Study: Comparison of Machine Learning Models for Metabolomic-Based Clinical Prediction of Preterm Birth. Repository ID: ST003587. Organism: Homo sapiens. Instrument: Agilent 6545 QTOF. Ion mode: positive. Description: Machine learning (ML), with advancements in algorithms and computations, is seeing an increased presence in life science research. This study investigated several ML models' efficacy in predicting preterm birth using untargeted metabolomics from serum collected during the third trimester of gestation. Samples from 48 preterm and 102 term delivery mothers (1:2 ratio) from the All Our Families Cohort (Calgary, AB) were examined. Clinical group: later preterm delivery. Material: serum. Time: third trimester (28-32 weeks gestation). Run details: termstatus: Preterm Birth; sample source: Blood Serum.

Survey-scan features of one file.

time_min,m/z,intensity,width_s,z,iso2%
5.09,123.080,3.9e2,6,-,-
5.09,991.085,3.4e2,9,2,-
5.09,925.546,3.2e2,14,-,-
5.09,145.034,3.1e2,5,-,-
5.10,221.114,1.2e3,10,-,-
5.10,927.547,1.2e3,13,-,-
5.10,145.070,1.1e3,6,-,-
5.10,983.080,9.2e2,11,2,-
5.10,509.292,7.3e2,5,1,-
5.10,279.083,5.8e2,3,-,-
5.11,335.137,1.7e3,5,-,-
5.11,199.131,4.7e2,3,-,-
5.11,124.557,5.6e2,8,-,-
5.12,189.089,7.8e2,3,-,-
5.12,384.203,6.9e2,3,-,-
5.12,935.549,4.3e2,20,-,-
5.12,211.093,4.1e2,11,-,-
5.12,212.059,3.2e2,4,-,-
5.13,207.063,1.8e3,3,-,-
5.13,232.985,1.0e3,6,-,-
5.13,879.019,4.1e2,14,2,-
5.13,267.994,4.1e2,5,-,-
5.14,287.146,7.5e2,12,-,-
5.14,934.551,4.5e2,17,2,-
5.14,91.006,3.9e2,2,-,-
5.14,483.292,5.2e2,3,-,-
5.15,300.216,6.8e2,3,-,-
5.15,594.360,4.0e2,3,-,-
5.15,682.238,4.0e2,3,2,-
5.15,167.105,3.2e2,2,-,-
5.16,251.089,1.1e3,3,-,-
5.17,109.101,1.1e3,4,-,-
5.17,811.477,3.8e2,10,-,-
5.17,774.454,3.4e2,6,-,-
5.17,131.929,3.3e2,6,-,-
5.17,990.086,3.2e2,10,2,-
5.17,890.526,3.2e2,4,-,-
5.18,269.099,1.3e3,4,-,-
5.18,583.328,7.8e2,3,-,-
5.18,886.520,3.1e2,9,-,-
5.19,405.208,7.8e2,8,-,-
5.19,150.091,7.2e2,5,-,-
5.19,131.085,5.0e2,3,-,-
5.19,848.499,4.1e2,15,-,-
5.19,885.853,3.4e2,2,-,-
5.20,240.121,6.7e2,3,-,-
5.20,406.215,5.8e2,4,-,-
5.20,943.989,3.3e2,16,-,-
5.21,164.104,6.9e2,4,-,-
5.21,553.317,4.6e2,5,-,-
5.21,212.063,7.8e2,3,-,-
5.21,210.110,3.7e2,2,-,-
5.22,430.299,3.3e2,4,-,-
5.22,107.512,4.8e2,4,-,-
5.22,245.116,3.6e2,3,-,-
5.23,317.192,1.5e3,9,1,-
5.23,135.044,7.1e2,4,-,-
5.23,885.521,5.3e2,14,-,-
5.23,263.125,4.3e2,4,-,-
5.23,922.878,3.3e2,10,-,-
5.23,959.900,3.2e2,8,-,-
5.24,257.135,3.3e2,3,-,-
5.24,291.111,1.0e3,11,-,-
5.25,295.151,6.3e2,12,-,-
5.25,711.277,5.2e2,5,-,-
5.25,217.106,3.6e2,3,-,-
5.26,731.757,8.3e2,4,2,-
5.26,316.172,6.1e2,5,-,-
5.26,491.490,5.9e2,4,-,-
5.26,725.240,4.4e2,4,-,-
5.26,725.743,1.3e3,4,2,-
5.26,207.159,1.0e3,10,-,-
5.26,736.733,8.0e2,4,2,-
5.26,123.057,6.5e2,10,-,-
5.26,739.739,5.3e2,5,2,-
5.26,299.182,5.2e2,7,-,-
5.26,140.068,3.4e2,10,-,-
5.26,742.749,3.3e2,4,-,-
5.26,750.730,3.2e2,3,-,-
5.27,283.114,1.3e3,4,-,-
5.27,996.588,4.4e2,16,-,-
5.27,243.120,5.8e2,10,-,-
5.27,428.229,4.7e2,3,-,-
5.27,747.723,3.5e2,3,2,-
5.28,728.748,8.2e2,4,2,-
5.28,241.140,4.0e2,5,-,-
5.28,297.130,8.2e2,5,-,-
5.28,719.259,4.6e2,7,-,-
5.28,209.078,4.0e2,3,-,-
5.28,959.566,3.9e2,16,-,-
5.28,277.104,3.4e2,9,-,-
5.29,321.130,9.4e2,7,-,-
5.29,222.110,4.3e2,3,-,-
5.29,115.962,3.1e2,17,-,-
5.29,253.104,5.4e2,12,-,-
5.29,386.240,4.5e2,5,-,-
5.30,231.158,1.6e3,3,-,-
5.30,208.130,1.5e3,5,-,-
5.30,206.115,1.0e3,3,-,-
5.30,144.061,4.7e2,3,-,-
5.30,343.171,1.7e3,6,-,-
5.31,701.491,5.7e2,3,-,-
5.31,997.588,3.1e2,11,-,-
5.32,261.109,1.3e3,3,-,-
5.32,186.149,4.1e2,6,-,-
5.33,329.156,1.1e3,6,-,-
5.33,145.035,3.4e2,6,-,-
5.33,450.241,5.2e2,4,-,-
5.33,127.073,5.2e2,62,-,-
5.34,257.136,4.2e2,2,-,-
5.34,245.114,7.1e2,4,-,-
5.34,267.156,6.4e2,4,-,-
5.34,449.234,6.2e2,7,-,-
5.34,327.177,4.3e2,9,-,-
5.34,218.093,4.0e2,3,-,-
5.35,223.094,1.7e3,8,-,-
5.35,231.023,1.5e3,3,-,-
5.35,197.078,3.9e2,1,-,-
5.37,265.104,3.8e2,7,-,-
5.37,325.125,8.3e2,4,-,-
5.37,153.091,5.4e2,10,-,-
5.37,341.156,3.5e2,8,-,-
5.37,943.988,3.4e2,11,-,-
5.37,189.095,3.2e2,3,-,-
5.38,293.135,5.0e2,41,-,-
5.38,209.048,5.4e2,10,-,-
5.38,291.119,3.9e2,6,-,-
5.39,215.065,1.1e3,9,-,-
5.39,311.145,4.5e2,11,-,-
5.39,163.073,3.7e2,3,-,-
5.39,362.222,5.6e2,8,-,-
5.39,91.006,3.1e2,4,-,-
5.40,218.211,9.0e2,3,-,-
5.40,331.171,3.8e2,12,-,-
5.40,289.143,3.2e2,2,-,-
5.41,272.186,1.1e3,3,-,-
5.41,285.130,1.0e3,4,-,-
5.41,197.117,9.2e2,3,-,-
5.41,69.495,3.5e2,8,-,-
5.42,179.106,3.4e2,4,-,-
5.42,207.099,1.2e3,8,-,-
5.43,630.740,8.0e2,3,2,-
5.43,130.966,3.9e2,12,-,-
5.43,619.750,1.5e3,4,2,-
5.43,523.307,1.2e3,7,1,-
5.43,237.110,1.1e3,6,-,-
5.43,641.732,3.2e2,2,-,-
5.44,638.724,1.6e3,4,2,-
5.44,197.078,7.6e2,4,-,-
5.44,646.710,4.4e2,3,-,-
5.44,209.114,1.1e3,5,-,-
5.45,247.086,9.1e2,3,-,-
5.45,101.043,5.7e2,3,-,-
5.45,145.017,3.8e2,2,-,-
5.46,373.182,6.0e2,3,-,-
5.46,221.078,5.3e2,5,-,-
5.46,493.260,4.9e2,7,-,-
5.46,107.070,4.7e2,3,-,-
5.46,121.557,4.0e2,2,-,-
5.46,241.104,6.9e2,4,-,-
5.47,425.300,1.1e3,3,-,-
5.47,494.267,4.5e2,2,-,-
5.47,265.104,3.8e2,10,-,-
5.48,223.169,1.6e3,3,-,-
5.48,279.120,1.5e3,9,-,-
5.48,359.007,3.7e2,1,-,-
5.48,140.068,3.1e2,4,-,-
5.49,287.146,1.5e3,3,-,-
5.49,241.204,7.2e2,4,-,-
5.49,406.248,7.0e2,8,-,-
5.49,123.080,6.4e2,6,-,-
5.49,182.190,6.3e2,3,-,-
5.50,343.171,1.3e3,4,-,-
5.50,191.068,1.1e3,4,-,-
5.50,235.094,4.4e2,4,-,-
5.50,125.541,6.3e2,8,-,-
5.50,283.050,4.3e2,4,-,-
5.51,211.094,1.6e3,4,-,-
5.51,171.101,7.6e2,5,-,-
5.51,255.157,7.0e2,5,-,-
5.51,268.085,6.5e2,3,-,-
5.51,125.095,4.6e2,5,-,-
5.51,291.180,3.3e2,2,-,-
5.51,227.059,1.6e3,3,-,-
5.51,227.125,8.6e2,5,-,-
5.51,139.006,7.8e2,3,-,-
5.51,180.033,4.2e2,3,-,-
5.51,253.104,3.9e2,2,-,-
5.51,335.143,3.5e2,2,-,-
5.51,208.086,3.3e2,3,-,-
5.52,134.547,1.9e3,3,-,-
5.52,284.057,6.5e2,3,-,-
5.52,214.143,4.9e2,3,-,-
5.52,115.962,3.6e2,29,-,-
5.54,223.094,1.1e3,4,-,-
5.54,567.333,7.4e2,8,-,-
5.54,233.138,5.5e2,3,-,-
5.54,156.559,4.9e2,3,-,-
5.54,299.182,4.4e2,14,-,-
5.54,215.127,9.0e2,4,-,-
